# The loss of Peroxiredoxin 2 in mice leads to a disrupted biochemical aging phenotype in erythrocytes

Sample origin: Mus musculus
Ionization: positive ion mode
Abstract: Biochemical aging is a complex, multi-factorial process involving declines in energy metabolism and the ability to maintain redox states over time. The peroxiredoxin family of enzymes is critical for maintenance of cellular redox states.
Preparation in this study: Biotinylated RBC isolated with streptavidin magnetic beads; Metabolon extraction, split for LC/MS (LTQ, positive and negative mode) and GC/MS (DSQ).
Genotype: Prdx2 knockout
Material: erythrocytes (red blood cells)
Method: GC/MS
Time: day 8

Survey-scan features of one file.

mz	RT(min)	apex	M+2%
73.1	11.93	8.5e5	-
299.2	11.93	5.3e5	12
206.7	12.05	2.9e5	-
117.0	12.07	3.2e5	14
75.1	12.07	3.0e5	-
129.2	12.16	3.1e5	-
73.0	12.16	1.1e6	-
117.0	12.16	8.4e5	7
341.3	12.16	6.2e5	7
75.0	12.16	6.0e5	-
145.2	12.16	2.6e5	-
206.7	12.36	2.6e5	-
92.1	12.41	3.5e6	1
302.4	12.41	6.5e5	4
104.1	12.41	3.0e5	-
90.2	12.41	2.7e5	-
91.1	12.42	2.4e6	-
57.1	12.42	4.6e5	-
55.1	12.42	2.8e5	-
75.0	12.60	2.7e5	-
92.1	13.07	4.0e6	1
91.1	13.07	3.0e6	-
57.2	13.07	5.4e5	-
330.3	13.07	5.1e5	-
55.1	13.07	3.7e5	-
105.1	13.07	3.1e5	-
72.7	13.07	2.9e5	-
104.0	13.07	2.7e5	-
71.1	13.07	2.7e5	-
133.1	13.07	2.6e5	-
73.0	13.17	5.8e5	-
206.6	13.38	3.7e5	-
281.1	13.82	4.5e5	-
206.3	13.89	2.6e5	-
206.5	14.02	2.6e5	-
72.6	14.08	5.1e5	-
72.5	14.22	3.7e5	-
280.7	14.38	2.9e5	-
72.3	14.47	3.6e5	-
280.6	14.55	3.6e5	-
